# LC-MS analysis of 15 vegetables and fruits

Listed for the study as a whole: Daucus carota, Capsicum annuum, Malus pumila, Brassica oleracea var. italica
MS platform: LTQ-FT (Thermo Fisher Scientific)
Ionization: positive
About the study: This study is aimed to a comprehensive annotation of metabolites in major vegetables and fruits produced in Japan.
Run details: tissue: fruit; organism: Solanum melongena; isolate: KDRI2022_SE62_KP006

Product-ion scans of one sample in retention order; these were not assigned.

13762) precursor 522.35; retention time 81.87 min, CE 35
- mid-size peaks (15-50%): 184.99, 186.01, 503.50
- big peaks (50-100%): 183.97, 504.39

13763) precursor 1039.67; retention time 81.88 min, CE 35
- small peaks (0-15%): 703.29, 503.47, 534.23
- mid-size peaks (15-50%): 502.31, 521.30
- big peaks (50-100%): 520.25

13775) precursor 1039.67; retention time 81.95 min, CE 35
- small peaks (0-15%): 703.33, 534.31
- mid-size peaks (15-50%): 502.46
- big peaks (50-100%): 520.26

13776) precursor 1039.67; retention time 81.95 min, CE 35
- small peaks (0-15%): 534.28, 503.50
- mid-size peaks (15-50%): 502.33, 703.26, 521.32
- big peaks (50-100%): 520.27

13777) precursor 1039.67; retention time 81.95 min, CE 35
- small peaks (0-15%): 704.28, 504.39, 703.38, 705.24, 535.29
- mid-size peaks (15-50%): 503.41, 522.34, 502.34
- big peaks (50-100%): 521.26, 520.28

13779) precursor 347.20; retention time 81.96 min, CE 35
- mid-size peaks (15-50%): 329.14
- big peaks (50-100%): 293.18

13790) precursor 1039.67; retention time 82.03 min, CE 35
- small peaks (0-15%): 703.36, 534.29
- mid-size peaks (15-50%): 502.41
- big peaks (50-100%): 520.24

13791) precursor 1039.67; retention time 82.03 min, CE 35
- small peaks (0-15%): 703.25, 503.37, 534.24
- mid-size peaks (15-50%): 502.37, 521.25
- big peaks (50-100%): 520.25

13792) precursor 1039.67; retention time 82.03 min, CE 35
- small peaks (0-15%): 504.46, 535.31, 534.32
- mid-size peaks (15-50%): 503.34, 502.40, 522.31, 704.29, 703.38
- big peaks (50-100%): 521.22, 520.23

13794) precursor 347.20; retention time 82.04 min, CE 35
- small peaks (0-15%): 279.66
- mid-size peaks (15-50%): 329.08
- big peaks (50-100%): 293.21

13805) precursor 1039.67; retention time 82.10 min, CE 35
- small peaks (0-15%): 703.19, 534.26, 504.37, 535.28
- mid-size peaks (15-50%): 503.44, 502.36, 704.32, 522.34
- big peaks (50-100%): 521.24, 520.27

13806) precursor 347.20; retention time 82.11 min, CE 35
- small peaks (0-15%): 258.09, 219.20, 299.24, 315.19, 230.93, 297.16
- mid-size peaks (15-50%): 329.15, 279.88, 301.18
- big peaks (50-100%): 293.25

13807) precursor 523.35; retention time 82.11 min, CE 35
- small peaks (0-15%): 504.58, 187.05, 503.38
- mid-size peaks (15-50%): 184.99
- big peaks (50-100%): 505.46, 183.97, 185.95

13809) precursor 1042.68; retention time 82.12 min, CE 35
- small peaks (0-15%): 505.37, 704.26
- mid-size peaks (15-50%): 503.34, 504.43, 523.31, 502.33, 705.27
- big peaks (50-100%): 521.34, 522.25, 520.30

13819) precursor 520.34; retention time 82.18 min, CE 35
- big peaks (50-100%): 183.99, 502.37

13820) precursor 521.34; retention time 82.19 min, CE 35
- small peaks (0-15%): 502.48
- mid-size peaks (15-50%): 184.96
- big peaks (50-100%): 183.95, 503.44

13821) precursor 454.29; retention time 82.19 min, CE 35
- small peaks (0-15%): 387.21, 331.00, 350.00, 386.30, 408.30
- mid-size peaks (15-50%): 435.98
- big peaks (50-100%): 313.35

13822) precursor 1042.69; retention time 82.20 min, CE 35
- small peaks (0-15%): 505.45, 705.27, 704.18
- mid-size peaks (15-50%): 503.42, 504.40, 523.40, 502.44
- big peaks (50-100%): 521.33, 522.28, 520.36

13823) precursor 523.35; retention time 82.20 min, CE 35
- small peaks (0-15%): 186.97, 503.33
- mid-size peaks (15-50%): 185.98, 185.01
- big peaks (50-100%): 505.36, 183.97

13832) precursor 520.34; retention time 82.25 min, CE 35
- big peaks (50-100%): 183.96, 502.41

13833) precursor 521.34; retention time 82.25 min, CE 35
- mid-size peaks (15-50%): 184.94
- big peaks (50-100%): 183.96, 503.31

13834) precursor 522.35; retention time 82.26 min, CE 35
- small peaks (0-15%): 502.52
- mid-size peaks (15-50%): 184.96, 185.97, 503.53
- big peaks (50-100%): 183.97, 504.36

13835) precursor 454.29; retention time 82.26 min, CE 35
- small peaks (0-15%): 436.18
- big peaks (50-100%): 313.25

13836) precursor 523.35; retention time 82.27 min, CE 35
- small peaks (0-15%): 186.99, 504.58, 503.35
- mid-size peaks (15-50%): 184.99
- big peaks (50-100%): 505.39, 183.97, 186.01

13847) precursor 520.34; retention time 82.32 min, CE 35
- big peaks (50-100%): 183.96, 502.43

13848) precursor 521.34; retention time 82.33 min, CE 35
- mid-size peaks (15-50%): 184.96
- big peaks (50-100%): 183.96, 503.32

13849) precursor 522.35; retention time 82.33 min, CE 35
- small peaks (0-15%): 502.42
- mid-size peaks (15-50%): 184.99, 185.96
- big peaks (50-100%): 183.94, 504.37

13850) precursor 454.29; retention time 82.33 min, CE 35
- small peaks (0-15%): 436.11
- big peaks (50-100%): 313.34

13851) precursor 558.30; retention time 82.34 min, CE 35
- big peaks (50-100%): 499.21

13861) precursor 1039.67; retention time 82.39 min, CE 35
- small peaks (0-15%): 703.34, 534.30, 980.43
- mid-size peaks (15-50%): 502.33
- big peaks (50-100%): 520.20

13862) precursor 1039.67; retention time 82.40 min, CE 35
- small peaks (0-15%): 503.34, 534.23
- mid-size peaks (15-50%): 502.36, 521.23, 703.21
- big peaks (50-100%): 520.28

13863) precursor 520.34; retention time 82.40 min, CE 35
- small peaks (0-15%): 503.79
- mid-size peaks (15-50%): 184.97, 185.96
- big peaks (50-100%): 183.94, 504.39

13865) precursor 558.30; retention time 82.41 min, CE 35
- big peaks (50-100%): 499.23

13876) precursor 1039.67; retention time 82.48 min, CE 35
- small peaks (0-15%): 534.40
- mid-size peaks (15-50%): 502.33, 703.19
- big peaks (50-100%): 520.18

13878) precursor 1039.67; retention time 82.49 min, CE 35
- small peaks (0-15%): 503.44, 703.25, 534.26, 704.32
- mid-size peaks (15-50%): 502.31, 521.32
- big peaks (50-100%): 520.26

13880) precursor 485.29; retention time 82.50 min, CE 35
- mid-size peaks (15-50%): 351.19, 468.45, 385.11, 449.25, 153.24, 156.99, 419.42, 311.31, 302.20
- big peaks (50-100%): 467.27

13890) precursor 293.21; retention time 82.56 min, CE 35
- small peaks (0-15%): 106.85, 177.03, 237.10, 257.26, 94.94
- mid-size peaks (15-50%): 165.02, 223.14, 151.02
- big peaks (50-100%): 275.24, 293.22

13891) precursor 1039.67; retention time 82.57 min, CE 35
- small peaks (0-15%): 980.55
- mid-size peaks (15-50%): 502.42, 703.31
- big peaks (50-100%): 520.32

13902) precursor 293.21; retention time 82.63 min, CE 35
- small peaks (0-15%): 237.05, 94.99, 177.11, 90.91
- mid-size peaks (15-50%): 223.09, 151.06, 106.97
- big peaks (50-100%): 275.18, 293.22, 165.09

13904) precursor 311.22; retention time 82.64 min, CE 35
- small peaks (0-15%): 276.07
- big peaks (50-100%): 294.20

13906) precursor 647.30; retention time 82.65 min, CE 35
- small peaks (0-15%): 611.00, 622.16, 277.19, 630.66, 293.24
- mid-size peaks (15-50%): 629.35
- big peaks (50-100%): 455.22, 437.31

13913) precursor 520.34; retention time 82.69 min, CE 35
- big peaks (50-100%): 183.93, 502.34

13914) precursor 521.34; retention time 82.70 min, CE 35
- mid-size peaks (15-50%): 502.34, 184.98
- big peaks (50-100%): 183.97, 503.34

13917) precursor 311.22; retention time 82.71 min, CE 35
- small peaks (0-15%): 276.29
- big peaks (50-100%): 294.20

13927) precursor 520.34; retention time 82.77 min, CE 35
- big peaks (50-100%): 183.93, 502.43

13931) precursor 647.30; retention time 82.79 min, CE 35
- small peaks (0-15%): 628.25, 589.36, 336.14, 339.38
- mid-size peaks (15-50%): 629.29
- big peaks (50-100%): 455.19, 437.24

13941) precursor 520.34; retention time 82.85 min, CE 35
- big peaks (50-100%): 184.04, 502.35

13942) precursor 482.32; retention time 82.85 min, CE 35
- mid-size peaks (15-50%): 183.94
- big peaks (50-100%): 464.33

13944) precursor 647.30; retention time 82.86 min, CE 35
- small peaks (0-15%): 628.32, 611.33
- mid-size peaks (15-50%): 629.33
- big peaks (50-100%): 455.26, 437.24

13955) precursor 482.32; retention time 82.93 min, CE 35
- mid-size peaks (15-50%): 183.99
- big peaks (50-100%): 464.34

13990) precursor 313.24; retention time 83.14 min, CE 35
- small peaks (0-15%): 277.18
- big peaks (50-100%): 295.18

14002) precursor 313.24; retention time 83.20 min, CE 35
- small peaks (0-15%): 277.22
- big peaks (50-100%): 295.21

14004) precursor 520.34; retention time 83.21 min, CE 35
- big peaks (50-100%): 183.97, 502.36

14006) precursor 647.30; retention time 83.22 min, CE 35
- small peaks (0-15%): 611.33, 628.60, 317.14, 353.07
- mid-size peaks (15-50%): 335.19
- big peaks (50-100%): 455.32, 437.24, 629.46

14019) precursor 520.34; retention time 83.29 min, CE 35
- big peaks (50-100%): 184.03, 502.35

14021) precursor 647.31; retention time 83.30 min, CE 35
- small peaks (0-15%): 611.40, 317.33, 352.91, 628.49, 277.26
- mid-size peaks (15-50%): 335.24
- big peaks (50-100%): 455.25, 437.32, 629.33

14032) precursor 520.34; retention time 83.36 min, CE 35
- big peaks (50-100%): 502.33, 183.98

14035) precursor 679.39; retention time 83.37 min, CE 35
- small peaks (0-15%): 660.22, 257.00, 348.22, 255.03, 567.11, 350.18
- mid-size peaks (15-50%): 349.18, 366.15, 661.26
- big peaks (50-100%): 367.14

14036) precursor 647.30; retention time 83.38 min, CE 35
- small peaks (0-15%): 628.38, 611.43, 317.27, 353.01, 352.34, 536.41
- mid-size peaks (15-50%): 629.40, 335.18
- big peaks (50-100%): 455.20, 437.24

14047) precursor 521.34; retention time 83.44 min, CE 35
- small peaks (0-15%): 185.02
- mid-size peaks (15-50%): 502.33
- big peaks (50-100%): 503.36, 184.01

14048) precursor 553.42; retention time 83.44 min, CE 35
- small peaks (0-15%): 499.49, 483.43, 383.32, 369.36, 355.36, 447.34, 411.45, 365.37
- big peaks (50-100%): 535.38, 517.41

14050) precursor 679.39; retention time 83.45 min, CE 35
- small peaks (0-15%): 661.29, 660.25, 348.16, 257.09
- mid-size peaks (15-50%): 349.16, 366.17
- big peaks (50-100%): 367.17

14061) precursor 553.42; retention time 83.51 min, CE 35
- small peaks (0-15%): 369.33, 447.38, 483.33, 411.47, 383.31, 365.25, 351.30
- mid-size peaks (15-50%): 499.44
- big peaks (50-100%): 535.41, 517.41

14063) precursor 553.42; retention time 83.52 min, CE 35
- small peaks (0-15%): 369.19, 499.43, 483.40, 447.48, 397.42, 411.46
- mid-size peaks (15-50%): 536.50, 518.39
- big peaks (50-100%): 535.46, 517.43

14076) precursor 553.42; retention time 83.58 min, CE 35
- small peaks (0-15%): 499.47, 483.38, 447.41, 369.40, 411.39, 397.40, 383.39, 429.39
- big peaks (50-100%): 535.39, 517.39

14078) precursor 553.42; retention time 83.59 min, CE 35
- small peaks (0-15%): 499.41, 447.35, 369.31, 483.42, 355.35, 383.38
- mid-size peaks (15-50%): 536.41, 518.53
- big peaks (50-100%): 535.42, 517.42

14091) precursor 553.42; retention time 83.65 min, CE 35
- small peaks (0-15%): 369.29, 447.32, 383.42, 499.43, 483.40, 411.36
- mid-size peaks (15-50%): 536.44, 518.45
- big peaks (50-100%): 535.42, 517.41

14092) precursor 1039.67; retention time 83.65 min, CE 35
- small peaks (0-15%): 623.32, 534.36
- mid-size peaks (15-50%): 502.42
- big peaks (50-100%): 520.38

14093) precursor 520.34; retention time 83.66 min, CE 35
- small peaks (0-15%): 185.00, 186.04
- mid-size peaks (15-50%): 183.93
- big peaks (50-100%): 504.32

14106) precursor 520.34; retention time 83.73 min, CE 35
- mid-size peaks (15-50%): 183.96
- big peaks (50-100%): 502.34

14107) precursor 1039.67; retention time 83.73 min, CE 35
- small peaks (0-15%): 623.21, 534.44
- mid-size peaks (15-50%): 502.37
- big peaks (50-100%): 520.34

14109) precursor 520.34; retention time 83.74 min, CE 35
- small peaks (0-15%): 185.02, 186.01, 502.47
- mid-size peaks (15-50%): 184.00, 503.61
- big peaks (50-100%): 504.37

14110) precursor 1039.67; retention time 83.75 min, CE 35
- small peaks (0-15%): 623.28, 503.37, 534.38
- mid-size peaks (15-50%): 502.35, 521.31
- big peaks (50-100%): 520.33

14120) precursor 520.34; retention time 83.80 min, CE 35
- mid-size peaks (15-50%): 183.97
- big peaks (50-100%): 502.33

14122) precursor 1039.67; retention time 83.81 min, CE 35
- small peaks (0-15%): 623.29, 534.44
- mid-size peaks (15-50%): 502.44
- big peaks (50-100%): 520.31

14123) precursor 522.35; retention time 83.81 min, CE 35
- small peaks (0-15%): 184.98, 186.06, 502.37
- mid-size peaks (15-50%): 503.54, 183.93
- big peaks (50-100%): 504.46

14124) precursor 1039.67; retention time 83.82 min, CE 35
- small peaks (0-15%): 503.33, 623.22, 534.40
- mid-size peaks (15-50%): 502.33, 521.30
- big peaks (50-100%): 520.30

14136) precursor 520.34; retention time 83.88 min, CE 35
- mid-size peaks (15-50%): 184.02
- big peaks (50-100%): 502.35

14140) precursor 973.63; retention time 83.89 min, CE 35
- mid-size peaks (15-50%): 545.53, 929.86, 451.99, 618.51, 801.32, 912.18
- big peaks (50-100%): 520.40, 834.11, 643.58, 489.81

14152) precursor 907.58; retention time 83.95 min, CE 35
- mid-size peaks (15-50%): 436.21, 313.40
- big peaks (50-100%): 454.12

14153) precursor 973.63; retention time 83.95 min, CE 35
- mid-size peaks (15-50%): 641.30, 765.38, 475.06
- big peaks (50-100%): 662.31, 899.53, 945.84, 812.44, 636.77, 803.14, 520.60

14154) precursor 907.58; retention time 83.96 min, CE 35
- small peaks (0-15%): 437.21, 436.06, 746.39, 314.30, 890.67
- mid-size peaks (15-50%): 455.28, 313.25
- big peaks (50-100%): 454.18

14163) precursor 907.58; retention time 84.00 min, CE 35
- small peaks (0-15%): 845.87
- mid-size peaks (15-50%): 313.29, 436.04
- big peaks (50-100%): 454.19

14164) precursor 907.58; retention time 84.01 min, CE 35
- small peaks (0-15%): 437.13, 314.45, 681.30, 436.26
- mid-size peaks (15-50%): 455.15, 313.19
- big peaks (50-100%): 454.12

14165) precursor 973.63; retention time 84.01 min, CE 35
- mid-size peaks (15-50%): 955.65
- big peaks (50-100%): 521.57, 825.36, 694.97

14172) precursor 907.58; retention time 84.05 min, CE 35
- small peaks (0-15%): 888.89
- mid-size peaks (15-50%): 313.29, 436.13
- big peaks (50-100%): 454.14

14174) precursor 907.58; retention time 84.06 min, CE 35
- small peaks (0-15%): 436.09, 437.25, 314.18, 889.76, 888.89
- mid-size peaks (15-50%): 455.26, 313.22
- big peaks (50-100%): 454.14

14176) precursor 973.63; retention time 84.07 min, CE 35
- mid-size peaks (15-50%): 775.95, 914.25, 858.75, 921.60, 957.26, 851.75
- big peaks (50-100%): 876.03, 955.64, 956.33, 838.15

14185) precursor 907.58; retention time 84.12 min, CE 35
- small peaks (0-15%): 437.24, 313.48, 438.13, 621.75, 879.46
- mid-size peaks (15-50%): 436.10, 314.28
- big peaks (50-100%): 455.16, 456.13, 454.20

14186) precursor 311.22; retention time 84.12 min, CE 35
- big peaks (50-100%): 293.22

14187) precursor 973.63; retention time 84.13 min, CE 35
- mid-size peaks (15-50%): 916.56, 956.95, 547.97, 638.36
- big peaks (50-100%): 877.98, 956.19, 802.39, 474.59, 465.43, 957.76

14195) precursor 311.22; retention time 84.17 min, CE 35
- big peaks (50-100%): 293.20

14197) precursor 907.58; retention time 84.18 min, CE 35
- small peaks (0-15%): 314.41
- mid-size peaks (15-50%): 456.15, 438.33, 435.85, 313.68, 437.23, 681.42, 892.14
- big peaks (50-100%): 454.11, 455.16

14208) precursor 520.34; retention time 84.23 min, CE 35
- mid-size peaks (15-50%): 184.04
- big peaks (50-100%): 502.37

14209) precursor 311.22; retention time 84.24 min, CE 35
- big peaks (50-100%): 293.23

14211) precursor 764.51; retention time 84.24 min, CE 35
- mid-size peaks (15-50%): 685.25, 747.61, 527.51, 377.14, 438.47, 623.13, 697.55, 465.26
- big peaks (50-100%): 746.14, 674.39

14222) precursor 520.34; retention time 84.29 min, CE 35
- mid-size peaks (15-50%): 184.04
- big peaks (50-100%): 502.33

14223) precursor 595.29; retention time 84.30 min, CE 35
- small peaks (0-15%): 559.15, 576.46, 317.25, 243.24
- mid-size peaks (15-50%): 577.18
- big peaks (50-100%): 335.21

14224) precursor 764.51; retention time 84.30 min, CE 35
- mid-size peaks (15-50%): 537.40, 745.45, 318.24, 515.62, 639.90, 353.40, 493.18, 704.12
- big peaks (50-100%): 746.53, 418.26

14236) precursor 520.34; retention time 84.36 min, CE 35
- mid-size peaks (15-50%): 183.98
- big peaks (50-100%): 502.34
